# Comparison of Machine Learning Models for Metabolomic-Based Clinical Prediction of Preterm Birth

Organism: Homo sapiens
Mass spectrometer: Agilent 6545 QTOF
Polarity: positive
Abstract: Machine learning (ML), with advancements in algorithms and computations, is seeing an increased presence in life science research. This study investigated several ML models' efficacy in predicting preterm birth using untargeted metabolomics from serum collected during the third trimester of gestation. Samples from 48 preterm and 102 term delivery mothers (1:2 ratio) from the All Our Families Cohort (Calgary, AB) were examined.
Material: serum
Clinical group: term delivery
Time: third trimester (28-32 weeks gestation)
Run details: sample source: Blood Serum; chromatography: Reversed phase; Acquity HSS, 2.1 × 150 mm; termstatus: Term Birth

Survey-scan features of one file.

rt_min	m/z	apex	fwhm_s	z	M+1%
0.76	82.014	4.1e3	3	1	12
0.76	86.993	3.0e3	3	-	-
0.76	73.532	2.6e3	3	-	-
0.76	100.024	3.0e3	3	-	-
0.77	147.113	1.5e4	2	1	4
0.77	130.086	4.2e3	2	-	-
0.77	309.165	3.7e3	2	1	12
0.78	140.068	6.1e3	3	-	-
0.78	168.077	5.1e3	2	-	-
0.81	189.160	2.0e3	4	-	-
0.82	219.083	9.5e3	3	1	4
0.82	197.101	6.5e3	3	1	5
0.82	191.077	4.4e3	3	1	8
0.82	90.976	1.9e4	4	-	-
0.82	175.119	7.9e3	4	-	-
0.83	226.952	1.7e5	4	1	1
0.83	430.913	2.8e4	3	1	3
0.83	362.926	2.2e4	3	1	4
0.83	158.964	2.1e4	4	1	2
0.83	498.900	1.4e4	3	1	5
0.83	566.888	1.3e4	3	1	5
0.83	702.862	1.2e4	2	1	5
0.83	634.875	1.2e4	2	1	6
0.83	294.938	8.9e3	3	-	-
0.83	770.849	8.7e3	3	1	7
0.83	838.836	6.6e3	3	1	8
0.83	906.823	3.5e3	3	-	-
0.83	974.810	2.4e3	2	-	-
0.84	242.925	5.2e3	3	-	-
0.84	280.093	2.8e5	4	1	5
0.84	537.195	5.1e4	1	1	10
0.84	348.079	4.6e4	3	1	5
0.84	296.066	1.3e4	1	-	-
0.84	416.066	4.9e3	3	1	12
0.84	221.018	2.9e3	4	-	-
0.84	484.052	2.3e3	3	-	-
0.85	605.181	4.4e3	1	-	-
0.86	488.871	2.0e3	2	-	-
0.86	556.858	2.0e3	2	-	-
0.86	420.884	3.1e3	2	-	-
0.86	352.896	2.8e3	2	-	-
0.87	216.923	1.6e4	2	-	-
0.87	218.920	3.9e3	2	-	-
0.87	191.040	1.9e3	3	-	-
0.88	537.194	2.0e4	1	-	-
0.88	184.095	1.5e4	1	-	-
0.88	206.894	1.9e3	2	-	-
0.90	258.111	2.1e5	1	1	5
0.90	162.113	4.2e5	3	1	5
0.90	104.107	2.4e5	5	1	3
0.90	160.097	1.1e4	2	1	6
0.91	114.066	1.1e5	2	1	2
0.91	227.125	1.0e4	2	1	7
0.91	94.065	5.9e3	3	1	5
0.91	80.947	3.1e3	6	-	-
0.92	140.068	2.3e4	3	1	4
0.92	338.050	5.6e3	5	1	7
0.92	136.048	2.8e4	2	1	3
0.92	203.053	2.7e4	8	-	-
0.92	146.117	8.1e3	3	1	6
0.92	160.037	4.1e3	4	-	-
0.92	184.094	3.9e3	3	-	-
0.92	256.821	2.1e3	4	-	-
0.93	214.072	2.3e3	8	-	-
0.93	215.070	1.1e4	5	1	5
0.94	115.036	3.7e4	4	1	2
0.94	182.058	9.4e3	2	1	6
0.94	152.068	5.5e3	3	1	7
0.94	279.142	1.9e3	2	-	-
0.94	166.085	8.5e5	3	1	6
0.94	309.178	1.5e4	2	1	10
0.94	203.150	6.9e3	3	1	9
0.94	247.201	4.9e3	3	1	10
0.94	219.170	2.8e3	4	1	12
0.95	257.160	8.6e3	3	1	10
0.95	275.171	6.2e3	3	1	9
0.95	305.207	4.1e3	3	1	13
0.95	287.196	3.8e4	2	1	9
0.96	144.103	1.5e6	8	1	7
0.96	118.123	3.0e4	5	1	4
0.97	332.167	6.3e3	2	1	10
0.97	345.274	5.4e3	3	1	19
0.97	301.248	3.6e3	3	1	14
0.97	102.091	2.1e3	4	-	-
0.98	202.181	4.4e5	4	1	10
0.98	192.160	4.5e4	3	1	6
0.98	160.133	3.5e4	3	1	5
0.98	146.114	6.8e3	5	-	-
0.98	113.107	3.2e3	3	-	-
0.98	174.149	3.2e3	5	-	-
0.98	158.154	8.8e4	4	1	5
0.98	229.154	6.3e3	4	1	9
0.98	199.116	2.5e3	7	-	-
0.99	169.035	5.0e3	8	1	8
0.99	147.076	2.1e3	8	-	-
0.99	173.092	2.1e3	6	-	-
1.00	258.110	7.1e4	6	-	-
1.00	280.138	2.3e3	6	-	-
1.01	138.054	1.1e4	10	1	7
1.02	132.077	3.5e4	7	1	3
